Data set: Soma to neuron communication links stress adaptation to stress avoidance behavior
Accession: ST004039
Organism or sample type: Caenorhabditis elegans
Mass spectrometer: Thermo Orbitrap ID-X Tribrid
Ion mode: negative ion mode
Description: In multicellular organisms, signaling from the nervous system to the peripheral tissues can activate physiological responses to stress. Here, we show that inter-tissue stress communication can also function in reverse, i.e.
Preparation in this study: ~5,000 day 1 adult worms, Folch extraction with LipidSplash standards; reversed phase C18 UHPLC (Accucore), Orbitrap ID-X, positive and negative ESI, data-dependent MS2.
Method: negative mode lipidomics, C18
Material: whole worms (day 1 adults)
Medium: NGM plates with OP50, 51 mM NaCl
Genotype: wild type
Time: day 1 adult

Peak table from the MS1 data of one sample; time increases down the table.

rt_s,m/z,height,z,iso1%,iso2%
977,713.5360,5.8e4,-,-,-
979,760.5762,2.3e5,-,-,-
979,768.5904,1.4e5,-,-,-
979,975.6978,1.3e5,1,70,-
979,817.6602,8.8e4,-,-,-
979,654.4947,7.3e4,-,-,-
979,537.3462,6.9e4,-,-,-
979,299.2590,6.2e4,-,-,-
979,383.2071,5.3e4,-,-,-
980,766.5746,2.8e5,1,53,-
980,680.5830,1.9e5,1,46,-
980,288.9979,1.4e5,-,-,-
980,848.6364,1.4e5,1,49,-
980,427.1970,7.7e4,-,-,-
980,256.1997,7.2e4,-,-,-
982,824.5778,5.8e5,1,51,17
982,1486.1583,5.2e5,1,82,-
982,491.4079,3.5e5,1,36,-
982,695.5826,2.6e5,-,-,-
982,842.6259,2.2e5,1,47,-
982,626.5727,1.7e5,1,48,-
982,645.5581,1.4e5,-,-,-
982,805.5697,1.1e5,-,-,-
982,292.1917,7.6e4,-,-,-
982,589.4870,6.5e4,-,-,-
982,595.5418,6.5e4,-,-,-
983,808.5851,5.3e5,1,48,-
983,798.5995,7.9e4,-,-,-
983,441.2126,6.5e4,-,-,-
983,531.3172,5.9e4,-,-,-
985,1460.1427,4.1e5,1,78,-
985,759.6011,3.3e5,1,41,-
985,942.6400,9.2e4,1,65,-
985,545.2966,6.6e4,-,-,-
985,332.1430,5.1e4,-,-,-
986,798.5622,5.4e5,1,47,-
986,701.6121,9.1e4,-,-,-
988,585.5097,3.8e5,-,-,-
988,689.5357,2.7e5,-,-,-
988,846.6774,2.6e5,-,-,-
988,727.5515,1.6e5,-,-,-
988,664.5885,1.0e5,-,-,-
988,844.6064,9.4e4,-,-,-
988,365.2671,8.5e4,-,-,-
988,463.3277,6.4e4,-,-,-
989,981.7109,1.5e5,-,-,-
989,694.5986,1.4e5,-,-,-
989,785.5893,8.7e4,-,-,-
989,305.1241,5.5e4,-,-,-
991,828.6559,5.6e5,1,55,-
991,656.5835,2.9e5,-,-,-
991,840.5730,8.4e4,-,-,-
991,311.2954,8.0e4,-,-,-
992,641.5472,3.6e5,-,-,-
992,1472.1425,2.8e5,1,89,-
992,750.5861,2.0e5,-,-,-
992,710.6295,1.2e5,-,-,-
992,578.5507,1.1e5,-,-,-
992,432.9532,7.0e4,-,-,-
992,501.2336,5.5e4,-,-,-
994,858.6662,4.8e5,-,-,-
994,668.6209,3.3e5,-,-,-
994,654.5677,3.2e5,-,-,-
994,313.0782,3.0e5,-,-,-
994,768.6337,1.9e5,-,-,-
994,726.5894,1.8e5,-,-,-
994,1484.1425,1.5e5,1,115,-
994,696.5776,1.5e5,-,-,-
994,697.5728,1.4e5,-,-,-
994,854.6718,9.5e4,-,-,-
994,369.2279,8.5e4,-,-,-
994,692.5944,7.9e4,-,-,-
994,390.1847,6.7e4,-,-,-
995,754.6183,4.5e5,1,52,-
995,702.5429,3.5e5,-,-,-
995,1488.1374,2.2e5,1,98,-
995,848.6366,1.5e5,-,-,-
995,684.5777,1.4e5,-,-,-
995,740.6036,1.3e5,1,55,-
995,824.6591,1.2e5,-,-,-
995,698.5929,8.5e4,-,-,-
995,758.5228,8.4e4,-,-,-
995,531.2443,6.1e4,-,-,-
995,766.5523,5.1e4,-,-,-
997,729.5970,2.9e5,-,-,-
997,728.5044,2.5e5,-,-,-
997,791.5544,2.1e5,1,52,-
997,627.5202,1.7e5,1,36,-
997,529.3015,5.9e4,-,-,-
997,301.0928,5.8e4,-,-,-
998,668.5110,2.4e5,-,-,-
998,1480.1084,2.4e5,1,66,50
998,776.4168,1.6e5,-,-,-
998,682.5987,8.2e4,-,-,-
1000,709.5982,4.5e5,-,-,-
1000,677.5368,1.9e5,1,33,-
1000,741.6239,1.9e5,-,-,-
1000,289.9925,8.3e4,-,-,-
1000,529.2652,7.4e4,-,-,-
1000,423.4202,6.9e4,-,-,-
